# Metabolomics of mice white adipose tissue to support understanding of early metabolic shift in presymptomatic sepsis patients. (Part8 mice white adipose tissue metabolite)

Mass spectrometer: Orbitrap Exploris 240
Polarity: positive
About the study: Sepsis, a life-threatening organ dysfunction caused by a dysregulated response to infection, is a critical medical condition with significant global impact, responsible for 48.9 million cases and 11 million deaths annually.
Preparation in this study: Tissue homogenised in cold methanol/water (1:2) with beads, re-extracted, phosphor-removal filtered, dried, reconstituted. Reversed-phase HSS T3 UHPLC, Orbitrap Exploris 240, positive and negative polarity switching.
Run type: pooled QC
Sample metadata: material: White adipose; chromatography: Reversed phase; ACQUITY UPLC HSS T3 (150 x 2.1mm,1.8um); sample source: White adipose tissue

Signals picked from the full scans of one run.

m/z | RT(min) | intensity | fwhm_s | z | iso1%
577.729 | 6.24 | 8.5e4 | 3 | - | -
147.076 | 6.24 | 8.4e4 | 4 | - | -
867.099 | 6.24 | 8.0e4 | 3 | - | -
261.127 | 6.25 | 8.7e5 | 3 | - | -
277.118 | 6.25 | 4.5e5 | 3 | - | -
295.129 | 6.25 | 4.4e5 | 2 | - | -
500.356 | 6.25 | 4.3e5 | 3 | - | -
515.793 | 6.25 | 1.6e5 | 3 | - | -
529.651 | 6.25 | 1.1e5 | 3 | - | -
372.187 | 6.26 | 3.2e5 | 3 | - | -
187.144 | 6.26 | 1.8e5 | 3 | - | -
170.118 | 6.26 | 1.1e5 | 3 | - | -
133.076 | 6.27 | 5.1e5 | 3 | - | -
209.138 | 6.27 | 4.6e5 | 3 | - | -
508.272 | 6.27 | 4.0e5 | 3 | 3 | 81
157.086 | 6.27 | 1.4e5 | 5 | - | -
761.905 | 6.27 | 1.2e5 | 3 | - | -
359.229 | 6.29 | 3.5e5 | 3 | - | -
281.113 | 6.29 | 3.1e5 | 3 | - | -
263.139 | 6.29 | 2.8e5 | 2 | - | -
577.770 | 6.29 | 2.6e5 | 3 | - | -
381.211 | 6.29 | 1.3e5 | 3 | - | -
560.665 | 6.29 | 1.2e5 | 3 | 3 | 109
891.111 | 6.29 | 7.5e4 | 3 | - | -
122.096 | 6.30 | 4.2e5 | 3 | - | -
374.228 | 6.30 | 2.0e5 | 3 | - | -
527.355 | 6.30 | 1.6e5 | 2 | - | -
709.357 | 6.30 | 1.5e5 | 3 | 2 | 71
426.206 | 6.30 | 1.3e5 | 3 | - | -
197.066 | 6.30 | 1.2e5 | 5 | - | -
191.017 | 6.30 | 7.8e4 | 3 | - | -
683.367 | 6.30 | 7.5e4 | 3 | - | -
358.207 | 6.31 | 8.6e5 | 3 | 1 | 14
294.861 | 6.31 | 4.1e5 | 3 | 3 | 56
227.175 | 6.31 | 3.3e5 | 5 | - | -
330.212 | 6.31 | 2.0e5 | 4 | - | -
341.181 | 6.31 | 1.6e5 | 3 | - | -
183.050 | 6.31 | 1.1e5 | 5 | - | -
540.029 | 6.31 | 1.0e5 | 7 | 3 | 99
513.249 | 6.32 | 8.0e5 | 3 | 2 | 48
217.155 | 6.32 | 5.6e5 | 3 | - | -
253.152 | 6.32 | 4.5e5 | 3 | - | -
554.312 | 6.32 | 4.2e5 | 3 | 3 | 96
169.086 | 6.32 | 3.1e5 | 5 | - | -
72.081 | 6.32 | 2.2e5 | 4 | - | -
950.491 | 6.32 | 2.1e5 | 3 | - | -
302.207 | 6.32 | 2.0e5 | 3 | - | -
267.134 | 6.32 | 1.7e5 | 5 | - | -
584.333 | 6.32 | 1.5e5 | 3 | 3 | 84
213.160 | 6.32 | 1.4e5 | 4 | - | -
792.412 | 6.32 | 1.4e5 | 3 | - | -
344.207 | 6.32 | 1.4e5 | 3 | - | -
950.291 | 6.32 | 1.4e5 | 3 | - | -
204.123 | 6.32 | 1.3e5 | 4 | - | -
409.208 | 6.32 | 1.2e5 | 3 | - | -
465.230 | 6.32 | 1.2e5 | 4 | 2 | 59
187.096 | 6.32 | 1.1e5 | 5 | - | -
324.189 | 6.32 | 9.3e4 | 3 | - | -
128.071 | 6.32 | 7.4e4 | 116 | - | -
295.165 | 6.33 | 2.6e5 | 3 | - | -
792.077 | 6.33 | 2.0e5 | 3 | - | -
953.294 | 6.33 | 1.9e5 | 3 | - | -
673.373 | 6.33 | 1.7e5 | 3 | - | -
199.144 | 6.33 | 1.3e5 | 4 | - | -
468.288 | 6.33 | 1.2e5 | 3 | - | -
165.091 | 6.33 | 1.2e5 | 7 | - | -
950.092 | 6.33 | 1.1e5 | 3 | - | -
284.170 | 6.33 | 1.1e5 | 3 | - | -
388.234 | 6.33 | 1.0e5 | 3 | - | -
460.313 | 6.33 | 1.0e5 | 3 | - | -
267.144 | 6.33 | 8.3e4 | 3 | - | -
266.148 | 6.33 | 8.0e4 | 3 | - | -
569.976 | 6.34 | 5.0e5 | 3 | 3 | 86
278.186 | 6.34 | 4.8e5 | 3 | 2 | 30
183.102 | 6.34 | 4.0e5 | 5 | 1 | 12
794.247 | 6.34 | 2.8e5 | 3 | 3 | 102
259.105 | 6.34 | 2.7e5 | 3 | - | -
794.413 | 6.34 | 2.6e5 | 3 | 3 | 74
269.095 | 6.34 | 2.1e5 | 3 | - | -
953.094 | 6.34 | 2.0e5 | 3 | - | -
952.894 | 6.34 | 2.0e5 | 3 | - | -
953.495 | 6.34 | 1.7e5 | 3 | - | -
953.696 | 6.34 | 9.9e4 | 3 | - | -
152.020 | 6.34 | 9.5e4 | 3 | - | -
393.213 | 6.34 | 9.4e4 | 3 | - | -
418.265 | 6.35 | 2.6e5 | 3 | - | -
172.133 | 6.35 | 2.1e5 | 4 | - | -
450.614 | 6.35 | 2.1e5 | 3 | 3 | 72
763.956 | 6.35 | 1.7e5 | 3 | - | -
764.209 | 6.35 | 1.7e5 | 4 | - | -
239.137 | 6.35 | 1.5e5 | 5 | - | -
583.735 | 6.35 | 1.3e5 | 3 | - | -
611.365 | 6.35 | 9.5e4 | 3 | - | -
725.662 | 6.35 | 8.7e4 | 3 | - | -
173.961 | 6.35 | 8.6e4 | 148 | - | -
415.195 | 6.35 | 7.6e4 | 3 | - | -
503.325 | 6.36 | 5.3e5 | 3 | - | -
597.355 | 6.36 | 4.2e5 | 3 | 2 | 37
597.104 | 6.36 | 3.4e5 | 3 | 2 | 87
573.813 | 6.36 | 3.4e5 | 3 | 2 | 61
252.166 | 6.36 | 2.9e5 | 3 | - | -
726.894 | 6.36 | 2.5e5 | 3 | 2 | 99
795.803 | 6.36 | 2.4e5 | 3 | 3 | 148
156.138 | 6.36 | 2.3e5 | 3 | - | -
577.299 | 6.36 | 1.8e5 | 3 | - | -
505.322 | 6.36 | 1.6e5 | 3 | - | -
696.371 | 6.36 | 1.5e5 | 3 | 3 | 104
671.391 | 6.36 | 1.3e5 | 3 | - | -
225.110 | 6.36 | 9.7e4 | 9 | - | -
395.727 | 6.36 | 9.0e4 | 3 | - | -
265.155 | 6.38 | 5.5e5 | 3 | - | -
461.926 | 6.38 | 1.9e5 | 3 | 3 | 86
398.194 | 6.38 | 1.0e5 | 4 | - | -
188.152 | 6.39 | 5.3e5 | 3 | - | -
416.228 | 6.39 | 4.9e5 | 3 | 1 | 25
632.304 | 6.39 | 4.8e5 | 3 | - | -
253.164 | 6.39 | 4.7e5 | 3 | - | -
395.750 | 6.39 | 4.7e5 | 3 | 2 | 46
634.315 | 6.39 | 4.2e5 | 3 | 3 | 87
416.213 | 6.39 | 2.8e5 | 3 | - | -
360.729 | 6.39 | 2.6e5 | 2 | - | -
333.156 | 6.39 | 2.2e5 | 3 | - | -
433.225 | 6.39 | 2.0e5 | 3 | - | -
199.097 | 6.39 | 8.9e4 | 7 | - | -
366.202 | 6.39 | 8.1e4 | 4 | - | -
181.086 | 6.39 | 7.3e4 | 5 | - | -
379.221 | 6.40 | 2.4e5 | 2 | - | -
393.745 | 6.40 | 1.9e5 | 3 | - | -
102.091 | 6.40 | 1.4e5 | 11 | - | -
403.219 | 6.40 | 8.9e4 | 3 | - | -
574.649 | 6.41 | 3.8e5 | 3 | 3 | 98
657.887 | 6.41 | 2.3e5 | 3 | - | -
419.775 | 6.41 | 2.0e5 | 3 | - | -
202.084 | 6.41 | 1.8e5 | 3 | - | -
163.075 | 6.41 | 1.5e5 | 3 | - | -
756.417 | 6.41 | 1.2e5 | 3 | - | -
278.232 | 6.41 | 1.2e5 | 4 | - | -
302.207 | 6.42 | 2.9e5 | 4 | - | -
487.266 | 6.42 | 2.5e5 | 3 | - | -
306.145 | 6.42 | 2.0e5 | 3 | - | -
324.189 | 6.42 | 1.5e5 | 4 | - | -
729.417 | 6.42 | 1.4e5 | 5 | - | -
211.144 | 6.42 | 9.2e4 | 5 | - | -
559.314 | 6.43 | 6.4e5 | 3 | 3 | 92
358.222 | 6.43 | 3.3e5 | 3 | - | -
614.664 | 6.43 | 2.9e5 | 3 | 3 | 93
740.434 | 6.43 | 1.8e5 | 3 | - | -
691.863 | 6.43 | 1.3e5 | 3 | 2 | 72
805.473 | 6.43 | 1.3e5 | 3 | 2 | 101
742.036 | 6.43 | 1.2e5 | 4 | 3 | 67
430.209 | 6.43 | 1.1e5 | 3 | - | -
461.577 | 6.43 | 7.6e4 | 3 | - | -
346.216 | 6.44 | 3.9e5 | 3 | - | -
105.033 | 6.44 | 2.3e5 | 3 | - | -
129.055 | 6.44 | 2.1e5 | 3 | - | -
180.065 | 6.44 | 2.1e5 | 3 | - | -
672.010 | 6.44 | 2.0e5 | 3 | 3 | 104
703.128 | 6.44 | 1.6e5 | 3 | - | -
374.239 | 6.44 | 1.5e5 | 3 | - | -
101.060 | 6.44 | 1.4e5 | 4 | - | -
767.946 | 6.45 | 7.2e5 | 3 | 2 | 92
104.071 | 6.45 | 6.3e5 | 3 | - | -
830.423 | 6.45 | 5.2e5 | 3 | - | -
830.675 | 6.45 | 4.9e5 | 2 | - | -
202.180 | 6.45 | 4.0e5 | 3 | - | -
432.739 | 6.45 | 4.0e5 | 3 | 2 | 70
432.990 | 6.45 | 3.5e5 | 3 | - | -
81.070 | 6.45 | 3.2e5 | 3 | - | -
830.924 | 6.45 | 2.5e5 | 3 | - | -
728.698 | 6.45 | 2.0e5 | 3 | - | -
127.075 | 6.45 | 2.0e5 | 3 | - | -
202.107 | 6.45 | 1.5e5 | 3 | - | -
216.123 | 6.45 | 1.5e5 | 3 | - | -
633.354 | 6.45 | 1.4e5 | 3 | - | -
664.539 | 6.45 | 1.3e5 | 3 | - | -
109.065 | 6.45 | 1.2e5 | 4 | - | -
664.942 | 6.45 | 1.1e5 | 4 | - | -
664.341 | 6.45 | 1.1e5 | 6 | - | -
139.075 | 6.45 | 8.7e4 | 15 | - | -
188.128 | 6.45 | 8.3e4 | 3 | - | -
583.377 | 6.47 | 5.8e5 | 5 | 2 | 74
733.902 | 6.47 | 4.4e5 | 3 | 2 | 98
421.256 | 6.47 | 4.3e5 | 3 | - | -
156.102 | 6.47 | 3.2e5 | 3 | - | -
389.588 | 6.47 | 3.2e5 | 5 | - | -
253.164 | 6.47 | 2.7e5 | 3 | - | -
550.333 | 6.47 | 2.4e5 | 3 | - | -
453.720 | 6.47 | 1.5e5 | 3 | - | -
270.191 | 6.47 | 1.4e5 | 3 | - | -
316.223 | 6.47 | 1.3e5 | 3 | - | -
848.183 | 6.47 | 1.3e5 | 3 | - | -
462.291 | 6.47 | 1.3e5 | 3 | - | -
644.359 | 6.47 | 1.1e5 | 3 | - | -
745.396 | 6.47 | 1.0e5 | 3 | - | -
612.659 | 6.47 | 1.0e5 | 3 | - | -
174.112 | 6.47 | 9.7e4 | 3 | - | -
389.922 | 6.47 | 8.7e4 | 7 | - | -
678.947 | 6.47 | 8.1e4 | 3 | - | -
117.070 | 6.48 | 8.6e5 | 4 | 1 | 10
658.359 | 6.48 | 3.0e5 | 3 | 2 | 67
